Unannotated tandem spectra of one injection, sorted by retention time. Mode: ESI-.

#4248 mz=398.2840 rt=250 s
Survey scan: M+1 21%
|ProductMz|rel_int|
|:-:|:-:|
|61.991|750|
|84.053|214|
|96.963|214|
|103.003|214|
|112.041|214|
|116.074|214|
|122.970|214|
|138.022|500|
|145.056|250|
|177.036|500|
|206.998|250|
|225.001|500|
|338.246|250|
|389.079|1000|

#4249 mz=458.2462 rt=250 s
|ProductMz|rel_int|
|:-:|:-:|
|59.016|428|
|61.994|1000|
|74.033|428|
|79.957|1000|
|94.983|428|
|103.985|428|
|122.978|428|
|128.039|500|
|138.025|1000|
|139.029|428|
|144.078|500|
|183.068|500|
|196.027|500|
|428.252|500|

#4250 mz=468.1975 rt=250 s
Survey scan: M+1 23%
|ProductMz|rel_int|
|:-:|:-:|
|59.015|428|
|61.985|428|
|79.956|428|
|84.043|428|
|87.011|500|
|124.007|500|
|130.090|500|
|138.018|1000|
|183.079|1000|
|243.063|500|
|247.038|500|
|424.291|500|
|450.147|500|
|458.227|500|

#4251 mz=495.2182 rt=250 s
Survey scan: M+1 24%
|ProductMz|rel_int|
|:-:|:-:|
|59.015|25|
|61.988|1000|
|62.926|21|
|79.957|21|
|80.968|21|
|96.957|21|
|138.028|25|
|183.066|25|
|217.123|25|
|293.131|25|
|364.078|25|
|430.967|25|
|435.131|25|
|468.269|25|

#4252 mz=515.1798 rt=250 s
|ProductMz|rel_int|
|:-:|:-:|
|61.989|1000|
|62.990|21|
|122.970|43|
|138.020|21|

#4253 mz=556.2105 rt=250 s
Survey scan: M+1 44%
|ProductMz|rel_int|
|:-:|:-:|
|61.991|295|
|79.953|126|
|80.918|126|
|94.979|147|
|122.973|1000|
|123.918|126|
|136.979|126|
|138.018|295|
|164.077|126|
|173.975|126|
|183.020|126|
|335.079|147|
|417.223|295|
|526.291|147|

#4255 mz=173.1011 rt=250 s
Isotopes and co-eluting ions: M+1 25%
|ProductMz|rel_int|
|:-:|:-:|
|70.034|428|
|72.010|428|
|76.978|428|
|88.022|428|
|115.025|428|
|136.939|1000|
|154.950|428|

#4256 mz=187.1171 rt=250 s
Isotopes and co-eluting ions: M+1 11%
|ProductMz|rel_int|
|:-:|:-:|
|44.998|428|
|57.032|428|
|58.029|428|
|59.016|1000|
|61.988|428|
|73.038|428|
|74.028|428|
|80.048|428|
|88.047|428|
|89.026|428|
|92.995|428|
|95.050|428|
|97.060|428|
|143.120|1000|

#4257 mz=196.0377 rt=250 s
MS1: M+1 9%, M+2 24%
|ProductMz|rel_int|
|:-:|:-:|
|52.021|30|
|64.969|30|
|72.010|30|
|79.957|1000|
|80.964|483|
|81.954|30|
|82.879|30|
|89.963|30|
|106.980|35|
|108.991|35|
|124.007|477|
|136.008|215|
|138.022|69|
|166.016|138|

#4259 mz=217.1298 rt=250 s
|ProductMz|rel_int|
|:-:|:-:|
|59.014|1000|
|74.025|38|
|129.102|35|
|143.118|22|
|155.116|29|
|156.980|50|
|173.014|22|

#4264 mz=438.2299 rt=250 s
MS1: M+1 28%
|ProductMz|rel_int|
|:-:|:-:|
|74.026|56|
|127.083|28|
|129.105|28|
|138.022|202|
|143.122|42|
|155.081|42|
|173.096|746|
|187.105|92|
|196.031|28|
|217.121|1000|
|258.025|28|

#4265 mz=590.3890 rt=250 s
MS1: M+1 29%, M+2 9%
|ProductMz|rel_int|
|:-:|:-:|
|79.957|35|
|138.022|1000|
|217.118|32|

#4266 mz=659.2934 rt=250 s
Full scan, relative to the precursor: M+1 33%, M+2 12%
|ProductMz|rel_int|
|:-:|:-:|
|61.986|129|
|78.960|65|
|79.955|65|
|136.998|55|
|138.022|1000|
|152.995|194|
|171.009|258|
|172.065|55|
|196.031|55|
|336.996|129|
|381.038|129|
|431.220|258|
|487.235|65|
|599.221|65|

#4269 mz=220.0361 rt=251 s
|ProductMz|rel_int|
|:-:|:-:|
|55.019|43|
|57.038|43|
|59.014|509|
|60.014|43|
|61.020|43|
|61.992|101|
|71.018|50|
|79.956|456|
|83.012|50|
|94.978|50|
|100.039|101|
|106.980|50|
|115.977|50|
|138.025|1000|

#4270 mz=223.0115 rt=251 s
|ProductMz|rel_int|
|:-:|:-:|
|59.014|606|
|60.017|89|
|61.988|424|
|64.960|38|
|74.988|44|
|79.961|177|
|90.972|38|
|94.986|44|
|100.986|38|
|106.981|38|
|107.982|38|
|138.025|1000|
|139.029|44|
|149.006|44|

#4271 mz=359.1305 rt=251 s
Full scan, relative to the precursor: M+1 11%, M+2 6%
|ProductMz|rel_int|
|:-:|:-:|
|79.957|82|
|138.023|1000|

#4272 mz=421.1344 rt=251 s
|ProductMz|rel_int|
|:-:|:-:|
|79.958|49|
|138.023|1000|

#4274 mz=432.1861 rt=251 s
|ProductMz|rel_int|
|:-:|:-:|
|59.011|53|
|61.989|479|
|78.925|53|
|79.958|123|
|94.982|53|
|122.978|53|
|125.097|53|
|137.832|53|
|138.022|1000|
|139.032|62|
|139.176|53|
|167.048|62|
|201.084|123|
|293.109|62|

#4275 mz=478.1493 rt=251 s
|ProductMz|rel_int|
|:-:|:-:|
|79.955|57|
|138.022|1000|

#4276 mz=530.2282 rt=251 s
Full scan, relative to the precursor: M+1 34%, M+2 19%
|ProductMz|rel_int|
|:-:|:-:|
|61.985|146|
|79.962|49|
|82.957|42|
|98.027|42|
|122.979|42|
|124.010|49|
|125.095|42|
|138.020|1000|
|139.024|42|
|157.102|42|
|161.144|42|
|174.031|42|
|180.074|42|
|309.102|49|

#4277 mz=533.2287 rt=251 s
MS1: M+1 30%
|ProductMz|rel_int|
|:-:|:-:|
|79.955|25|
|80.916|76|
|94.978|22|
|124.007|22|
|138.022|1000|
|140.023|22|
|141.023|22|
|165.078|22|
|277.045|25|
|296.013|76|
|298.990|25|
|312.156|25|
|374.989|25|
|443.200|25|

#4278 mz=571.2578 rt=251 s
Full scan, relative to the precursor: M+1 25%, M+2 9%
|ProductMz|rel_int|
|:-:|:-:|
|79.957|45|
|138.023|1000|
|139.022|22|
|315.000|22|
|533.122|22|

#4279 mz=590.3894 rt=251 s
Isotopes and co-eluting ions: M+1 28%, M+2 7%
|ProductMz|rel_int|
|:-:|:-:|
|79.956|25|
|138.023|1000|

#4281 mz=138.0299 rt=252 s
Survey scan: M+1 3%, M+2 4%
|ProductMz|rel_int|
|:-:|:-:|
|79.958|1000|

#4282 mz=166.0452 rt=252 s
|ProductMz|rel_int|
|:-:|:-:|
|41.015|24|
|42.000|82|
|66.015|27|
|67.077|24|
|69.008|27|
|79.957|1000|
|80.966|27|
|96.016|27|
|97.006|82|
|106.004|27|
|121.017|27|
|123.027|55|
|124.019|27|
|138.017|27|

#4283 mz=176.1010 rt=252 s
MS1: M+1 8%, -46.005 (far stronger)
|ProductMz|rel_int|
|:-:|:-:|
|59.015|1000|

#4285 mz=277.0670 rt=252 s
|ProductMz|rel_int|
|:-:|:-:|
|40.021|23|
|79.956|146|
|94.979|23|
|106.980|23|
|138.023|1000|
|140.020|23|
|196.955|23|
|248.966|23|

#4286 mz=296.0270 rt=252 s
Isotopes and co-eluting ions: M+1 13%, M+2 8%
|ProductMz|rel_int|
|:-:|:-:|
|41.005|36|
|42.000|36|
|59.011|42|
|75.007|167|
|79.961|84|
|83.049|36|
|94.984|36|
|100.011|36|
|104.062|36|
|106.977|42|
|112.040|36|
|138.022|1000|
|164.075|125|
|192.950|167|

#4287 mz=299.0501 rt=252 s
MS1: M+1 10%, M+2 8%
|ProductMz|rel_int|
|:-:|:-:|
|59.014|294|
|61.988|39|
|79.957|117|
|83.057|39|
|88.033|39|
|91.021|39|
|106.977|39|
|124.051|39|
|138.025|1000|
|139.057|39|
|156.984|39|
|173.011|155|
|217.003|117|
|223.031|155|

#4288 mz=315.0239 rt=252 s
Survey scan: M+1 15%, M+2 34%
|ProductMz|rel_int|
|:-:|:-:|
|43.017|38|
|59.014|115|
|72.011|38|
|79.956|115|
|89.023|1000|
|102.057|38|
|116.054|76|
|118.069|38|
|137.020|76|
|138.028|76|
|154.043|76|
|181.007|115|
|198.037|153|
|255.238|304|

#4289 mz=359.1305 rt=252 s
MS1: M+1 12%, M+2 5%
|ProductMz|rel_int|
|:-:|:-:|
|79.957|76|
|138.022|1000|

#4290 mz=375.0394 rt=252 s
|ProductMz|rel_int|
|:-:|:-:|
|59.011|256|
|71.012|73|
|79.958|171|
|83.048|73|
|89.025|73|
|138.020|1000|
|139.017|73|
|139.855|73|
|140.018|73|
|146.077|73|
|173.016|85|
|187.111|85|
|217.003|342|
|285.076|85|

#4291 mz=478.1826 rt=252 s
|ProductMz|rel_int|
|:-:|:-:|
|114.016|428|
|130.993|428|
|138.028|1000|
|139.049|428|
|140.027|428|
|156.050|428|
|169.165|428|
|191.071|428|
|217.009|500|
|258.170|428|
|293.136|428|
|357.993|428|
|372.107|428|
|375.030|428|

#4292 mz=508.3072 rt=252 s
|ProductMz|rel_int|
|:-:|:-:|
|79.961|80|
|134.078|80|
|138.020|1000|
|140.876|69|
|147.052|69|
|164.068|161|
|168.025|69|
|178.077|69|
|186.088|69|
|194.078|69|
|212.073|69|
|223.068|69|
|228.075|69|
|282.092|69|

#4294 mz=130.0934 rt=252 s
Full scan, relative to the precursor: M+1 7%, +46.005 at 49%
|ProductMz|rel_int|
|:-:|:-:|
|68.052|857|
|113.059|857|
|130.090|1000|

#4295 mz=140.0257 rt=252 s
|ProductMz|rel_int|
|:-:|:-:|
|81.954|1000|

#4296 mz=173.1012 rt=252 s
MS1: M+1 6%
|ProductMz|rel_int|
|:-:|:-:|
|58.034|1000|
|67.056|857|
|73.027|857|
|130.004|857|

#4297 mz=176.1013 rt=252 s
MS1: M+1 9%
|ProductMz|rel_int|
|:-:|:-:|
|59.014|1000|

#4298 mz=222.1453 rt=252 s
|ProductMz|rel_int|
|:-:|:-:|
|59.014|1000|

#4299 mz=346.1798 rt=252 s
|ProductMz|rel_int|
|:-:|:-:|
|58.031|857|
|58.976|1000|
|74.026|857|
|81.038|857|
|112.041|1000|
|118.050|1000|
|128.037|1000|
|139.057|1000|
|179.085|1000|
|200.132|1000|
|224.100|1000|
|230.142|1000|
|254.141|1000|
|266.114|1000|

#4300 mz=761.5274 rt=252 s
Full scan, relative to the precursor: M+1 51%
|ProductMz|rel_int|
|:-:|:-:|
|59.014|65|
|176.091|1000|
|293.169|160|

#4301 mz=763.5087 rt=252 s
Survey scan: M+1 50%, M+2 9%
|ProductMz|rel_int|
|:-:|:-:|
|59.012|41|
|60.994|144|
|116.071|41|
|134.084|20|
|176.094|446|
|177.093|61|
|177.797|20|
|178.073|1000|
|293.172|82|
|294.176|20|
|295.148|196|
|412.049|20|

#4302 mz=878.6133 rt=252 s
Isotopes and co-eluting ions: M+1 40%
|ProductMz|rel_int|
|:-:|:-:|
|59.012|37|
|176.091|1000|
|293.172|564|
|410.249|82|
|527.326|108|

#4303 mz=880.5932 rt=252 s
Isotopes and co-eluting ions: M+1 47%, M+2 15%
|ProductMz|rel_int|
|:-:|:-:|
|60.991|51|
|176.091|349|
|177.099|59|
|178.073|1000|
|293.167|208|
|294.178|54|
|295.143|431|
|410.257|26|
|411.240|26|
|412.229|74|
|527.330|53|
|529.306|116|

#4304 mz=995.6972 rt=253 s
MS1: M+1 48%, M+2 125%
|ProductMz|rel_int|
|:-:|:-:|
|59.011|28|
|176.094|1000|
|178.075|71|
|293.169|880|
|295.150|71|
|410.249|225|
|412.223|28|
|527.320|910|
|529.319|28|
|644.405|267|
|761.478|57|

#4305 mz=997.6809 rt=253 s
|ProductMz|rel_int|
|:-:|:-:|
|176.091|294|
|177.099|102|
|178.071|1000|
|293.164|318|
|294.173|136|
|295.148|741|
|410.251|102|
|412.238|352|
|527.330|415|
|528.327|68|
|529.310|912|
|644.415|136|
|646.379|319|
|763.453|136|

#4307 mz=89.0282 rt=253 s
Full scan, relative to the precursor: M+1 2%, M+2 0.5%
|ProductMz|rel_int|
|:-:|:-:|
|41.006|1000|
|43.019|916|
|44.997|71|
|71.015|71|
|89.030|83|

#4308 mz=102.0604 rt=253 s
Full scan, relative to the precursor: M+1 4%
|ProductMz|rel_int|
|:-:|:-:|
|41.999|1000|
|44.997|214|

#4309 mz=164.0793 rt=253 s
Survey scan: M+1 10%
|ProductMz|rel_int|
|:-:|:-:|
|41.998|60|
|44.998|60|
|46.003|51|
|59.017|60|
|63.021|51|
|63.960|60|
|64.952|51|
|72.010|239|
|77.046|60|
|91.055|60|
|103.053|1000|
|108.043|60|
|118.064|60|
|147.045|239|

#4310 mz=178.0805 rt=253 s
|ProductMz|rel_int|
|:-:|:-:|
|58.006|95|
|59.014|249|
|60.015|81|
|60.992|1000|

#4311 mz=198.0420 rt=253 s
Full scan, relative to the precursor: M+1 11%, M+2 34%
|ProductMz|rel_int|
|:-:|:-:|
|57.977|286|
|59.016|667|
|59.988|286|
|60.991|1000|
|72.010|1000|
|81.049|286|
|81.954|286|
|83.051|286|
|86.037|286|
|106.980|286|
|112.014|333|
|125.015|667|
|167.988|333|
|181.008|333|

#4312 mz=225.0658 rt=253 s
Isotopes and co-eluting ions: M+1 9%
|ProductMz|rel_int|
|:-:|:-:|
|42.000|34|
|59.016|22|
|79.958|109|
|80.968|22|
|83.046|56|
|124.007|1000|
|181.027|70|

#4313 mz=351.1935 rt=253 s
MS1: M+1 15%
|ProductMz|rel_int|
|:-:|:-:|
|59.012|130|
|83.014|21|
|89.023|122|
|100.042|69|
|101.024|41|
|119.034|158|
|124.007|21|
|130.086|1000|
|142.051|21|
|184.983|21|

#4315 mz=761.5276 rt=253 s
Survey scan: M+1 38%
|ProductMz|rel_int|
|:-:|:-:|
|59.012|73|
|176.091|1000|
|293.172|131|

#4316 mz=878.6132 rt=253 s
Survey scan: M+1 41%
|ProductMz|rel_int|
|:-:|:-:|
|59.014|22|
|176.092|1000|
|293.169|456|
|410.243|60|
|527.317|74|

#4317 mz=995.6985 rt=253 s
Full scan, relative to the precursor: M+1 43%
|ProductMz|rel_int|
|:-:|:-:|
|59.015|22|
|176.092|1000|
|293.169|724|
|410.254|188|
|527.326|643|
|644.408|239|
|761.486|30|

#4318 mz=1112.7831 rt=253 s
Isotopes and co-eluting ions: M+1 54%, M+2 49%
|ProductMz|rel_int|
|:-:|:-:|
|59.015|22|
|176.091|567|
|178.841|22|
|293.174|753|
|410.237|119|
|527.330|1000|
|528.343|22|
|642.433|22|
|644.408|783|
|759.122|22|
|761.486|524|
|878.560|108|

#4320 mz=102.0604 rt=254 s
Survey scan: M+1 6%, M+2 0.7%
|ProductMz|rel_int|
|:-:|:-:|
|41.998|1000|

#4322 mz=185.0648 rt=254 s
|ProductMz|rel_int|
|:-:|:-:|
|41.998|250|
|59.017|214|
|69.036|214|
|79.958|1000|
|80.971|250|
|89.023|750|
|94.979|1000|
|97.044|214|
|111.041|214|
|164.977|214|
|166.992|214|

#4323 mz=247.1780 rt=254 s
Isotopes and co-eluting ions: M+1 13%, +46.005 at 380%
|ProductMz|rel_int|
|:-:|:-:|
|130.086|1000|

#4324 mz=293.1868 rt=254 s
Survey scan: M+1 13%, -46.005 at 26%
|ProductMz|rel_int|
|:-:|:-:|
|59.014|1000|
|130.086|46|

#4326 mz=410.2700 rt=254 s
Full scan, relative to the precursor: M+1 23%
|ProductMz|rel_int|
|:-:|:-:|
|59.014|1000|
|100.076|24|
|102.054|57|
|110.060|24|
|129.068|24|
|130.081|24|
|132.065|24|
|143.079|24|
|159.065|24|
|176.091|166|
|220.152|28|
|221.152|113|
|236.105|85|
|293.179|28|

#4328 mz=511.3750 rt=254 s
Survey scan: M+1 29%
|ProductMz|rel_int|
|:-:|:-:|
|59.015|123|
|116.071|20|
|225.153|20|
|290.098|81|
|367.268|20|
|433.315|40|
|449.926|20|
|450.332|20|
|451.322|1000|
|451.442|20|

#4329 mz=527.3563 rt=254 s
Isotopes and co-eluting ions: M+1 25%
|ProductMz|rel_int|
|:-:|:-:|
|59.012|581|
|176.093|1000|
|451.322|46|

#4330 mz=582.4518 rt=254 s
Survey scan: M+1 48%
|ProductMz|rel_int|
|:-:|:-:|
|59.015|128|
|129.975|64|
|130.084|1000|
|131.961|55|
|153.000|55|
|176.091|477|
|265.100|55|
|313.138|55|
|364.204|55|
|381.191|55|
|449.920|64|
|451.325|348|
|467.327|55|
|538.229|64|

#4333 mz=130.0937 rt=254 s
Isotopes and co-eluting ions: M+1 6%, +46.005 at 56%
|ProductMz|rel_int|
|:-:|:-:|
|45.001|1000|
|60.009|857|
|68.049|857|
|72.012|857|
|80.055|857|
|82.031|857|

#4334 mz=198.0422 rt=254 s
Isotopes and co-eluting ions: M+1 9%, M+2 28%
|ProductMz|rel_int|
|:-:|:-:|
|42.000|333|
|66.040|286|
|68.030|286|
|69.029|286|
|71.016|286|
|72.010|1000|
|80.966|286|
|81.950|333|
|111.001|286|
|112.010|667|
|125.017|333|
|126.004|333|
|137.023|333|
|181.003|333|

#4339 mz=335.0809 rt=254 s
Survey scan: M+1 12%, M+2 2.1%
|ProductMz|rel_int|
|:-:|:-:|
|41.999|51|
|78.956|226|
|110.986|422|
|125.034|1000|
|200.992|25|
|209.024|351|
|218.004|25|

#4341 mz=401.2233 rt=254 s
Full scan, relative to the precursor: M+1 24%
|ProductMz|rel_int|
|:-:|:-:|
|59.020|169|
|98.020|169|
|127.045|169|
|128.034|1000|
|130.087|508|
|144.080|169|
|145.055|339|
|165.101|169|
|181.065|169|
|196.149|169|
|198.088|508|
|222.127|169|
|240.130|339|
|284.275|339|

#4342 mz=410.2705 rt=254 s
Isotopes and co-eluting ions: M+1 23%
|ProductMz|rel_int|
|:-:|:-:|
|59.014|1000|
|71.019|61|
|82.067|61|
|102.051|142|
|120.014|61|
|139.085|61|
|160.054|61|
|165.061|61|
|176.091|214|
|186.126|61|
|221.152|142|
|223.106|71|
|236.107|214|
|293.095|71|

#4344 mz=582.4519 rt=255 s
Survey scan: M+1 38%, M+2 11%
|ProductMz|rel_int|
|:-:|:-:|
|116.034|25|
|130.084|1000|
|130.948|25|
|134.011|25|
|183.085|25|
|200.043|25|
|223.108|25|
|227.093|25|
|248.097|25|
|296.165|25|
|314.190|59|
|352.143|30|
|451.316|269|
|552.283|30|

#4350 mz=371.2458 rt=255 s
|ProductMz|rel_int|
|:-:|:-:|
|59.015|333|
|78.959|286|
|127.045|333|
|128.036|667|
|130.089|1000|
|131.085|333|
|145.058|333|
|187.069|333|
|207.143|667|
|223.090|333|
|241.152|333|
|327.180|333|
|335.211|333|
|353.204|1000|

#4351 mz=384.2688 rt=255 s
|ProductMz|rel_int|
|:-:|:-:|
|42.002|333|
|59.011|667|
|81.034|333|
|83.053|1000|
|126.059|333|
|127.045|667|
|130.092|1000|
|131.081|333|
|225.160|667|
|229.150|333|
|240.123|333|
|252.167|667|
|267.078|667|
|312.263|667|

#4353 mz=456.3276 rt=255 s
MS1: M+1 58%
|ProductMz|rel_int|
|:-:|:-:|
|85.032|857|
|95.981|857|
|101.027|857|
|106.040|857|
|116.028|857|
|130.086|1000|
|158.959|857|
|172.069|1000|
|174.051|857|
|189.004|1000|
|195.095|857|
|197.095|857|
|198.029|857|
|199.182|857|

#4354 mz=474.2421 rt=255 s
|ProductMz|rel_int|
|:-:|:-:|
|87.057|97|
|113.037|48|
|130.084|1000|
|167.050|48|
|180.114|48|
|210.046|97|
|267.202|48|
|311.196|48|
|313.215|48|
|338.140|48|
|341.178|48|
|343.242|145|
|394.174|97|
|426.201|193|

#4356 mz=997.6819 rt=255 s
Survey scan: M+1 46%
|ProductMz|rel_int|
|:-:|:-:|
|134.083|38|
|176.087|113|
|177.099|75|
|178.071|973|
|293.170|113|
|294.171|113|
|295.146|585|
|410.241|75|
|412.233|188|
|527.314|75|
|528.334|38|
|529.297|1000|
|646.380|223|
|763.434|75|

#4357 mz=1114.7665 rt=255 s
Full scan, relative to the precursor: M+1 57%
|ProductMz|rel_int|
|:-:|:-:|
|176.096|116|
|178.069|467|
|294.167|116|
|295.151|193|
|412.244|77|
|527.343|77|
|528.347|77|
|529.310|1000|
|645.372|116|
|646.387|504|
|761.490|77|
|762.483|77|
|763.454|420|
|880.549|77|

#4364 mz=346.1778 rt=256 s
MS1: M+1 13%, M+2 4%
|ProductMz|rel_int|
|:-:|:-:|
|73.040|41|
|84.043|81|
|104.039|41|
|126.045|41|
|128.033|1000|
|130.086|41|
|131.088|41|
|132.094|81|
|142.049|41|
|167.084|41|
|168.110|81|
|172.108|41|
|183.073|41|
|203.102|41|

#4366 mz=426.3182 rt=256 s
|ProductMz|rel_int|
|:-:|:-:|
|83.053|1000|
|99.049|857|
|125.073|857|
|127.038|857|
|156.070|857|
|158.960|857|
|164.036|1000|
|171.015|1000|
|172.104|857|
|179.108|857|
|183.011|857|
|195.101|857|
|200.041|1000|
|408.285|1000|

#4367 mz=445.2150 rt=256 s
|ProductMz|rel_int|
|:-:|:-:|
|59.016|200|
|128.033|400|
|129.067|400|
|130.082|200|
|185.056|200|
|196.107|200|
|200.027|200|
|223.035|200|
|240.095|200|
|284.102|200|
|297.173|200|
|315.173|200|
|367.209|200|
|401.160|1000|

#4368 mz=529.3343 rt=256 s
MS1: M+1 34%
|ProductMz|rel_int|
|:-:|:-:|
|59.015|98|
|60.019|49|
|60.993|1000|
|72.990|42|
|83.048|42|
|116.068|195|
|127.049|42|
|134.080|244|
|139.962|42|
|176.093|146|
|177.097|49|
|178.071|662|
|354.142|49|
|485.302|49|

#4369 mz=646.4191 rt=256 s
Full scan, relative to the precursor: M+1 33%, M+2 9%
|ProductMz|rel_int|
|:-:|:-:|
|59.017|32|
|60.994|378|
|116.072|65|
|134.076|32|
|176.100|65|
|177.103|65|
|178.069|1000|
|179.087|28|
|181.984|28|
|182.876|28|
|295.153|32|
|346.237|28|
|351.126|28|
|408.140|28|

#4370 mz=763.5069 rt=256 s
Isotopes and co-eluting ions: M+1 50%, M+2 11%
|ProductMz|rel_int|
|:-:|:-:|
|59.014|22|
|60.991|110|
|116.071|22|
|176.087|88|
|177.101|22|
|178.075|1000|
|295.146|177|

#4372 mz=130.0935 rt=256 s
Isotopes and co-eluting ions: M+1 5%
|ProductMz|rel_int|
|:-:|:-:|
|45.002|1000|
|66.034|333|
|72.000|286|
|74.030|286|
|80.054|667|
|82.067|286|
|83.999|286|
|112.050|286|
|113.060|333|

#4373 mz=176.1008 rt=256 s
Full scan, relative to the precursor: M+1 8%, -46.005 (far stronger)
|ProductMz|rel_int|
|:-:|:-:|
|59.015|1000|

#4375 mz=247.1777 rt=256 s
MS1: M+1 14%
|ProductMz|rel_int|
|:-:|:-:|
|130.089|1000|

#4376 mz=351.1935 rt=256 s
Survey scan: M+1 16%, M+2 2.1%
|ProductMz|rel_int|
|:-:|:-:|
|59.014|230|
|89.026|71|
|100.039|114|
|101.023|73|
|119.034|146|
|130.086|1000|

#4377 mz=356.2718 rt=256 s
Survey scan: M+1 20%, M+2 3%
|ProductMz|rel_int|
|:-:|:-:|
|130.087|1000|

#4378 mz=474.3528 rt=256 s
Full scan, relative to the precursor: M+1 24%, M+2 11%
|ProductMz|rel_int|
|:-:|:-:|
|130.087|1000|
|311.216|39|
|343.232|132|

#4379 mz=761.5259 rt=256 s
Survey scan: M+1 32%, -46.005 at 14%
|ProductMz|rel_int|
|:-:|:-:|
|59.017|51|
|176.093|1000|
|293.167|112|

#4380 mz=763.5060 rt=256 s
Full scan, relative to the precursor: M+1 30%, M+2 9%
|ProductMz|rel_int|
|:-:|:-:|
|60.015|20|
|60.991|95|
|108.919|20|
|116.071|24|
|134.078|20|
|169.083|20|
|176.096|71|
|177.099|24|
|178.069|1000|
|179.987|20|
|290.776|20|
|293.175|24|
|295.156|148|
|412.210|24|

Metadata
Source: Haliotis discus hannai
Acquired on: ABI Sciex 5600 TripleTOF
Acclimation: 30 °C for 62 days
Method: negative ion mode, HILIC
Treatment: 31 °C acute heat for 3 hours
Material: hepatopancreas
This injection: chromatography: HILIC; Acquity UPLC BEH Amide (100 x 2.1mm, 1.7µm); heat exposure: group H exposure to 31°C for 3hours
Study: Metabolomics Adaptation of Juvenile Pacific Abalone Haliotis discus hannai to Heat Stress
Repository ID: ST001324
